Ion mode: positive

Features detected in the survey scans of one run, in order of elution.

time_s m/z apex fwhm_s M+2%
434 448.318 3.8e4 3 -
434 312.325 3.7e4 3 -
434 522.248 3.3e4 4 42
434 931.648 3.0e4 3 15
434 467.999 2.7e4 3 -
434 466.942 2.2e4 2 -
434 477.314 2.1e4 3 -
434 392.292 2.1e4 3 -
434 469.111 1.9e4 2 -
434 470.547 1.1e4 2 -
434 953.620 1.1e4 3 28
434 470.690 9.4e3 2 -
434 244.654 9.4e3 4 -
434 987.565 9.0e3 3 62
434 423.284 8.9e3 4 -
434 450.328 8.5e3 3 -
434 975.608 8.3e3 3 -
434 731.542 6.9e3 11 -
434 926.550 6.9e3 3 -
434 736.934 5.9e3 3 -
434 283.137 5.4e3 6 -
434 471.827 9.4e3 3 -
434 337.271 7.4e3 4 -
434 274.168 5.5e3 5 -
434 263.237 5.4e3 3 -
435 508.605 6.0e3 2 -
435 273.663 9.0e3 3 -
435 733.398 7.1e3 3 -
435 507.332 5.9e3 2 -
435 379.283 1.5e4 3 -
435 274.673 1.3e4 4 -
435 282.635 1.0e4 9 -
435 401.265 7.6e3 3 -
436 564.262 9.3e3 9 -
436 282.277 6.0e3 3 -
436 341.304 1.7e4 12 -
436 104.106 1.6e4 4 -
436 485.112 1.2e4 3 24
437 197.172 1.6e4 50 -
437 496.340 8.4e3 4 -
437 548.295 2.6e4 10 -
437 317.177 1.8e4 3 -
438 478.328 9.7e3 17 -
438 751.411 1.6e4 3 -
439 514.327 3.6e4 3 -
439 492.572 1.4e4 2 -
439 265.650 9.8e3 2 -
439 340.394 7.7e3 3 -
439 530.294 5.8e3 3 -
439 534.387 6.7e3 4 -
439 125.083 8.5e3 16 -
440 337.273 4.8e4 3 -
440 263.237 4.6e4 3 -
440 377.265 4.5e4 3 -
440 197.119 3.4e4 3 -
440 439.234 2.4e4 3 -
440 245.224 2.3e4 3 -
440 355.283 2.1e4 3 -
440 319.194 6.9e3 2 -
440 189.129 6.2e3 3 -
440 217.107 6.0e3 3 -
440 536.407 1.1e4 3 -
441 427.296 6.6e3 3 -
441 482.324 5.6e3 8 -
441 217.104 6.8e3 5 -
442 344.260 9.8e3 4 -
442 125.083 9.2e3 3 -
442 348.287 7.4e3 4 -
442 326.305 3.1e4 4 -
442 493.320 1.8e4 1 -
443 143.959 6.6e3 30 -
443 400.274 6.0e3 19 -
443 361.234 1.3e4 18 -
443 184.984 8.9e3 19 -
444 428.333 5.7e3 12 -
444 305.246 5.6e3 3 -
444 751.393 8.8e3 2 -
444 217.104 7.4e3 10 -
444 735.416 6.3e4 2 10
445 496.341 1.3e4 3 -
445 493.342 4.7e4 3 -
445 494.353 1.1e4 4 -
445 492.572 5.9e3 3 -
446 514.327 2.9e4 4 -
446 538.385 1.4e4 3 -
446 308.189 9.1e3 3 -
446 369.183 7.9e3 2 -
446 515.338 6.9e3 4 -
446 560.371 6.4e3 3 -
447 536.408 8.0e3 4 -
447 435.180 7.5e3 4 -
447 782.845 6.7e3 3 -
447 733.553 5.4e3 19 -
448 518.360 4.5e4 3 5
448 351.218 2.5e4 3 15
448 329.577 1.5e4 2 -
448 540.340 7.1e3 3 -
448 259.170 5.5e3 3 -
448 293.224 1.6e4 3 -
448 383.166 1.0e4 3 -
448 247.167 5.5e3 3 -
449 480.345 2.9e4 4 -
449 562.426 6.0e3 4 -
449 502.330 5.9e3 4 -
449 679.416 8.0e3 3 -
450 280.097 6.6e3 17 -
450 241.883 6.5e3 2 -
450 151.033 6.3e3 2 -
451 214.089 4.1e4 98 -
451 256.263 2.3e4 5 -
451 343.285 1.5e4 17 -
451 678.504 6.1e3 14 -
451 427.303 5.9e3 12 -
452 381.299 6.5e3 3 -
452 378.299 6.2e3 8 -
452 219.210 3.9e4 3 -
452 352.177 2.9e4 3 36
452 311.152 2.8e4 3 39
452 255.232 1.7e4 3 -
452 334.203 1.3e4 3 -
452 318.227 1.0e4 3 -
452 293.179 9.8e3 3 -
453 370.273 5.8e3 8 -
453 354.287 5.5e3 32 -
453 307.129 4.9e4 2 -
453 484.436 1.2e4 3 -
453 455.180 1.1e4 3 -
453 368.198 1.0e4 3 -
453 377.183 6.7e3 3 -
453 735.676 6.6e3 2 -
453 308.137 6.3e3 3 -
453 159.077 6.2e3 3 -
454 719.910 4.1e4 2 -
454 720.042 2.4e4 2 -
454 741.404 4.4e4 3 -
454 510.451 3.2e4 3 6
454 411.180 8.0e3 5 -
455 669.415 1.8e4 5 9
455 782.851 5.9e4 3 -
455 832.583 5.2e4 3 -
455 733.384 3.8e4 2 -
455 327.217 3.3e4 3 -
455 118.065 2.8e4 14 -
455 259.170 2.7e4 2 -
455 359.166 2.4e4 4 -
455 766.570 2.1e4 3 -
455 830.562 1.9e4 4 -
455 687.384 1.8e4 3 44
455 717.682 1.5e4 2 -
455 723.494 1.4e4 3 -
455 217.158 1.4e4 2 -
455 627.533 1.3e4 15 -
455 605.548 1.2e4 7 -
455 728.510 1.1e4 4 -
455 115.053 1.1e4 3 -
455 249.185 1.0e4 3 -
455 835.662 1.0e4 4 -
455 734.566 9.2e3 9 -
455 813.682 9.2e3 10 -
455 135.116 9.0e3 3 -
455 171.116 8.7e3 3 -
455 177.163 8.6e3 3 -
455 740.540 8.6e3 3 -
455 209.154 8.3e3 3 -
455 633.520 8.2e3 3 -
455 417.197 7.9e3 4 -
455 191.179 7.5e3 3 -
455 792.582 7.5e3 4 -
455 670.419 7.3e3 5 -
455 163.148 7.2e3 5 -
455 121.100 7.2e3 4 -
455 575.505 6.7e3 10 -
455 145.101 6.7e3 3 -
455 167.107 6.2e3 3 -
455 774.608 6.2e3 18 -
455 824.556 6.0e3 4 -
455 725.830 5.9e3 3 -
455 119.083 5.7e3 2 -
455 151.147 5.6e3 3 -
455 793.557 5.6e3 3 -
455 601.517 5.5e3 15 -
455 129.069 5.5e3 3 -
455 768.581 6.0e4 3 -
455 235.169 4.4e4 3 -
455 850.551 3.0e4 4 11
455 700.489 2.3e4 3 -
455 207.137 2.3e4 3 -
455 834.593 2.2e4 3 -
455 828.549 2.0e4 3 -
455 687.389 1.8e4 4 44
455 245.227 1.4e4 3 -
455 603.534 1.3e4 7 -
455 128.062 1.2e4 3 -
455 203.179 1.1e4 3 -
455 577.519 1.0e4 6 -
455 131.085 9.9e3 3 -
455 675.433 9.8e3 3 -
455 854.562 9.7e3 3 -
455 816.582 7.6e3 3 -
455 346.272 7.4e3 3 -
